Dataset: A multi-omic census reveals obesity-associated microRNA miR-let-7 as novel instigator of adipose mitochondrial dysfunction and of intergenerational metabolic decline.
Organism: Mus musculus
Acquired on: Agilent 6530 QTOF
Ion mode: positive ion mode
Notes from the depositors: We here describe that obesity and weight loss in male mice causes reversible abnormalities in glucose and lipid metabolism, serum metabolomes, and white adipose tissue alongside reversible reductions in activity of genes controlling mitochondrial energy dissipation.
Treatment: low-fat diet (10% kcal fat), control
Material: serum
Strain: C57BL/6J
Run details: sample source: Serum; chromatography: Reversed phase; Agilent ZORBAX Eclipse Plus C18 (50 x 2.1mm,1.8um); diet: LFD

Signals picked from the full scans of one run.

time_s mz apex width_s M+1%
265 473.197 4.5e3 2 -
266 446.259 4.0e4 2 23
266 451.215 1.8e4 2 22
266 275.101 8.1e3 2 -
266 314.218 6.6e3 2 -
266 149.024 5.8e3 2 -
267 476.307 2.6e4 2 27
267 481.262 7.6e3 2 22
267 416.250 6.1e3 2 -
267 388.706 5.8e3 2 -
267 391.183 5.0e3 2 41
268 215.126 5.4e4 3 12
268 193.144 2.1e4 4 12
268 210.170 4.5e3 4 -
269 400.218 4.5e3 2 -
269 490.286 2.0e4 2 28
269 495.241 8.5e3 2 20
270 410.720 4.8e3 2 46
270 180.066 3.2e4 2 10
270 105.034 1.1e4 2 -
270 520.332 1.4e4 2 24
270 525.288 5.0e3 2 20
272 298.163 5.4e3 2 -
273 534.312 9.3e3 2 28
273 564.359 8.6e3 2 28
273 977.494 8.3e3 3 -
273 977.244 6.9e3 3 95
273 977.990 4.2e3 3 -
274 176.038 4.9e3 2 -
274 754.524 5.0e3 3 79
274 905.228 4.6e3 3 -
274 905.432 4.4e3 3 -
274 224.041 4.1e3 2 -
275 210.110 1.3e4 2 12
275 170.118 4.6e3 2 -
275 754.363 4.3e3 3 110
275 271.116 4.8e3 2 19
276 608.384 7.1e3 2 25
276 578.338 4.3e3 2 28
277 263.069 8.8e4 2 11
277 285.051 2.1e4 2 10
277 525.129 1.1e4 2 -
277 226.105 4.7e3 5 -
280 260.186 3.8e4 2 14
280 427.197 6.3e3 2 35
280 137.132 4.4e3 4 17
281 76.040 4.5e3 2 -
281 194.082 3.2e4 2 11
282 174.113 9.7e3 2 -
283 226.145 6.2e3 2 -
283 474.288 4.6e3 2 49
284 312.143 1.7e4 2 16
284 290.161 4.9e3 2 20
287 351.060 5.0e3 5 -
288 307.096 4.6e5 2 13
288 613.182 1.7e5 2 25
288 329.077 1.6e5 3 14
288 635.164 1.0e5 2 27
288 657.145 4.2e4 2 31
288 345.048 1.4e4 3 16
288 651.132 1.4e4 2 27
288 667.101 1.1e4 2 33
288 973.187 8.4e3 2 45
288 361.014 8.0e3 3 20
288 673.120 6.7e3 2 31
288 985.212 4.9e3 2 47
288 995.169 4.8e3 2 37
288 77.039 4.3e3 3 -
288 304.192 2.0e4 2 25
288 181.012 5.3e3 3 23
288 417.129 4.3e3 2 -
288 296.149 5.9e3 2 -
289 811.402 9.4e3 2 49
289 122.055 4.2e3 7 -
290 933.460 1.2e5 2 99
290 622.643 3.7e4 2 109
290 944.450 3.2e4 2 110
290 955.442 6.3e3 2 97
292 285.131 8.3e3 2 -
292 983.490 6.9e3 2 24
293 376.137 7.7e3 2 18
293 417.129 6.1e3 2 17
294 980.903 5.1e3 1 -
294 373.103 4.6e4 4 16
295 351.121 9.0e4 3 15
295 701.233 8.7e3 3 29
300 439.112 6.1e3 4 -
301 395.149 4.2e5 2 17
301 417.130 2.8e5 3 17
301 833.252 2.7e4 2 35
301 789.286 2.5e4 2 33
301 433.103 2.0e4 3 20
301 811.268 5.6e3 2 37
301 849.226 4.9e3 2 39
302 845.387 4.6e3 3 42
305 439.175 4.9e5 2 19
305 461.157 2.8e5 3 19
305 477.129 2.4e4 3 23
305 921.303 2.0e4 2 41
305 937.275 4.2e3 2 45
306 308.149 7.8e3 2 -
306 483.138 8.9e3 3 23
309 483.200 3.4e5 3 22
309 505.182 2.1e5 3 22
309 521.154 2.2e4 3 22
309 1009.353 6.6e3 2 48
311 163.133 4.3e3 2 -
312 527.226 4.0e5 2 24
312 549.208 2.0e5 2 23
312 544.252 4.0e4 2 25
312 565.180 2.2e4 3 24
315 571.252 2.2e5 2 26
315 593.234 1.4e5 2 25
315 588.278 9.7e4 2 28
315 609.206 1.5e4 2 31
315 615.217 3.1e4 2 -
317 632.305 8.6e4 2 29
317 615.277 8.4e4 2 28
317 637.261 8.1e4 2 26
317 659.243 2.1e4 2 29
317 207.159 3.6e4 2 11
317 229.141 1.5e4 2 10
317 224.186 1.3e4 2 11
317 653.234 9.3e3 2 36
319 676.330 5.8e4 2 31
319 681.285 5.0e4 2 30
319 659.300 3.5e4 2 30
319 703.269 6.4e3 1 -
319 697.257 5.7e3 2 34
320 720.357 3.1e4 2 35
320 725.312 2.4e4 2 31
320 703.328 1.5e4 2 34
322 769.337 7.5e3 3 35
322 764.382 1.0e4 3 37
322 183.101 4.7e3 2 12
325 100.076 5.8e3 10 12
327 244.155 1.2e5 2 13
327 227.128 1.1e5 2 13
327 249.110 9.2e4 3 13
327 265.084 1.0e4 3 18
327 165.091 6.9e3 2 -
329 209.082 2.0e4 2 14
329 191.070 3.8e4 2 12
330 288.181 2.4e5 2 15
330 271.155 2.3e5 2 15
330 293.137 2.0e5 2 16
330 309.111 1.6e4 2 20
331 258.133 4.4e3 2 -
332 332.208 4.4e5 2 17
332 337.163 2.5e5 2 17
332 315.181 1.2e5 2 17
332 353.136 2.2e4 2 17
332 190.086 5.4e3 2 -
333 376.234 4.4e5 2 20
333 381.189 1.8e5 2 18
333 359.207 5.3e4 2 21
333 397.162 2.0e4 2 18
333 302.160 5.7e3 2 18
334 307.115 7.3e3 2 21
335 420.260 3.6e5 2 23
335 425.215 8.8e4 2 22
335 403.232 2.5e4 2 23
335 441.188 1.8e4 2 21
335 351.140 6.0e3 2 -
335 346.187 5.0e3 3 27
335 469.240 4.1e4 2 23
335 485.214 1.2e4 2 26
335 346.185 4.7e3 3 28
336 464.286 2.1e5 2 24
336 447.259 1.1e4 2 -
336 508.312 1.0e5 2 27
336 513.267 1.8e4 2 30
336 529.240 5.8e3 2 23
336 390.212 5.5e3 2 22
336 491.285 4.1e3 2 -
337 552.338 4.0e4 2 28
337 557.294 6.7e3 2 -
337 596.364 1.3e4 2 34
337 434.239 4.4e3 2 27
338 244.192 1.1e4 2 16
338 266.173 8.3e3 2 16
338 226.180 6.3e3 1 -
342 406.203 4.4e3 3 32
342 274.274 2.2e4 2 18
344 175.075 8.0e3 2 -
344 193.086 5.7e3 2 -
353 365.278 9.3e3 2 26
353 343.294 9.1e3 2 28
354 228.269 5.7e4 2 17
355 256.300 2.8e4 2 19
355 616.176 8.1e3 3 37
361 302.306 4.8e3 2 20
362 360.202 5.3e3 2 23
362 603.195 8.2e3 3 27
362 250.178 7.1e3 4 18
362 316.176 5.6e3 2 -
363 228.196 6.4e3 4 18
364 647.221 7.6e3 4 26
367 227.126 3.7e4 2 13
367 205.144 1.8e4 2 10
367 87.044 8.0e3 2 -
367 222.170 4.2e3 2 -
367 155.106 4.6e3 2 -
371 340.357 4.8e3 2 26
372 304.301 4.9e3 3 20
372 256.301 7.2e4 2 19
374 158.154 2.7e4 2 10
375 342.374 4.4e3 3 27
376 340.357 6.4e3 2 35
377 922.010 1.3e4 82 19
379 371.326 4.6e3 2 32
379 393.309 4.3e3 3 -
380 298.348 6.8e3 2 21
380 271.188 4.7e3 2 15
383 380.256 9.6e3 3 24
383 423.235 4.4e3 5 37
384 261.148 4.8e3 2 -
385 177.055 3.1e4 2 10
385 223.097 2.5e4 2 12
385 149.024 1.1e4 2 -
386 457.159 4.6e3 2 27
387 284.333 7.4e3 3 26
388 409.177 7.9e3 2 16
388 387.196 5.0e3 2 -
388 235.133 5.7e3 2 -
390 495.127 7.1e3 2 28
391 326.379 1.8e5 2 24
393 485.190 8.6e3 3 30
393 501.164 5.4e3 4 32
393 480.235 4.9e3 5 31
397 494.325 4.5e3 3 33
401 480.234 7.5e3 4 34
402 485.190 1.2e4 4 30
402 501.165 6.6e3 4 27
402 520.340 4.3e3 3 -
403 337.235 1.4e4 2 20
403 332.281 6.1e3 2 24
406 307.189 1.1e4 5 21
406 544.341 6.4e3 3 33
406 302.233 4.6e3 4 18
407 520.341 2.8e4 3 28
408 104.107 2.4e4 4 7
408 542.323 8.6e3 3 34
414 200.202 4.5e3 2 16
416 64.017 1.9e4 93 -
419 496.341 5.0e3 4 34
420 312.231 5.8e3 2 -
420 267.173 2.3e5 2 13
420 289.155 6.4e4 2 13
420 98.985 5.2e4 2 -
420 211.110 4.6e4 2 10
420 533.338 2.3e4 2 27
420 155.047 2.0e4 2 5
420 368.425 1.2e4 3 33
422 243.135 5.8e3 2 -
428 497.344 6.3e3 6 24
429 104.107 2.4e4 10 7
429 121.051 4.9e4 159 7
429 496.341 2.3e4 6 -
429 518.322 1.1e4 6 29
430 335.221 5.9e3 5 21
435 383.206 6.4e4 3 18
435 361.223 2.1e4 2 22
435 399.179 1.1e4 2 19
435 378.249 9.4e3 2 23
436 383.204 5.8e4 2 20
437 144.982 6.4e4 4 5
437 103.956 1.6e4 7 3
437 101.075 5.0e3 85 -
438 279.161 1.1e4 3 -
438 279.159 1.1e4 3 -
438 205.086 4.3e3 2 -
440 233.193 7.4e3 2 16
449 810.558 9.7e3 3 48
450 766.531 1.3e4 4 40
451 722.505 1.3e4 3 44
452 678.479 1.0e4 3 40
453 634.454 7.9e3 3 39
453 425.217 1.4e4 2 23
453 403.234 7.5e3 2 28
454 590.427 6.0e3 4 31
455 546.401 4.8e3 3 46
456 502.373 4.1e3 3 32
456 458.345 4.2e3 2 -
465 899.440 8.0e3 3 55
465 894.484 4.9e3 7 68
469 102.128 9.7e3 73 -
473 398.234 7.1e3 2 30
479 512.416 4.2e3 4 36
479 457.274 4.3e3 61 -
479 468.391 7.4e3 3 36
480 341.267 8.5e3 2 -
480 385.293 6.6e3 2 29
480 336.312 2.0e4 2 21
480 380.338 1.9e4 2 21
480 424.364 1.3e4 3 28
480 319.285 8.8e3 2 20
480 363.313 5.3e3 3 23
481 433.331 8.7e3 21 36
481 100.076 3.5e4 102 -
481 149.023 1.3e4 16 -
481 127.148 9.1e3 12 13
481 419.317 4.1e5 31 29
481 293.176 6.0e3 15 -
481 71.086 5.6e3 12 8
482 275.165 8.5e3 10 20
489 859.606 5.7e3 8 67
491 226.950 1.1e4 5 -
492 243.940 4.6e3 2 -
493 441.295 5.3e4 12 28
493 859.595 9.7e3 6 61
493 107.966 2.9e4 2 -
493 192.942 4.9e3 2 -
494 158.963 1.2e4 6 3
494 64.016 6.8e4 8 3
494 217.102 5.9e3 2 11
494 80.948 8.6e3 2 -
495 311.124 9.7e3 2 -
495 216.921 6.6e3 2 -
496 90.977 2.8e4 4 -
496 226.951 4.2e4 5 -
496 430.913 1.4e4 5 9
496 498.900 1.1e4 5 -
496 566.887 9.6e3 5 -
496 634.874 8.3e3 4 -
496 702.861 8.2e3 4 14
496 770.848 6.6e3 4 13
496 294.939 6.4e3 6 -
496 838.834 6.2e3 4 15
496 974.809 5.1e3 4 22
497 906.822 5.4e3 4 21
498 357.148 1.1e4 3 24
498 425.134 5.9e3 4 26
498 493.122 4.6e3 3 23
499 922.010 2.6e4 4 20
501 371.163 6.2e3 2 22
501 406.203 5.6e3 2 36
502 228.269 1.3e4 2 -
502 340.357 5.7e3 2 32
502 256.300 1.3e4 2 23
502 342.373 4.6e3 2 24
502 326.379 4.0e4 2 24
502 284.332 7.0e3 2 -
509 419.317 2.5e5 66 28
509 127.148 6.0e3 65 -
510 149.024 9.9e3 60 -
510 71.086 4.1e3 55 -
510 275.165 5.7e3 49 -
518 368.425 7.0e3 3 34
527 143.033 5.1e3 59 -
531 146.980 1.9e4 73 -
535 434.335 4.2e3 63 23
536 103.956 1.1e4 73 4
538 442.302 7.0e3 74 24
539 433.332 1.2e4 64 -
540 144.982 4.0e4 74 -
544 105.954 5.3e3 73 -
551 102.128 1.0e4 64 -
551 101.075 4.7e3 78 -
570 142.991 4.3e3 8 -
571 184.986 8.0e4 6 7
571 140.995 1.0e4 7 -
571 98.962 8.0e3 8 -
571 143.959 3.0e4 6 -
571 99.969 1.8e4 6 -
571 145.957 1.2e4 4 -
571 101.965 7.3e3 5 -
571 188.979 5.5e3 5 -
572 90.508 3.3e4 8 -
572 91.505 1.3e4 9 -
572 69.995 4.6e3 8 -
573 100.076 3.4e4 75 -
573 457.273 7.5e3 26 32
574 859.604 5.7e3 7 59
576 167.013 9.9e3 6 8
576 84.960 4.8e3 6 -
577 125.986 2.0e4 7 -
577 81.521 6.9e3 6 -
578 61.008 4.9e3 7 -
579 271.916 4.9e3 7 -
582 141.959 5.8e4 18 6
582 287.890 1.2e4 8 -
582 97.969 1.1e4 19 -
583 139.964 4.5e3 16 -
583 182.985 3.4e4 17 10
583 246.863 4.2e3 8 -
586 172.957 1.8e4 2 6
586 131.930 1.0e4 2 8
588 199.978 5.1e3 3 -
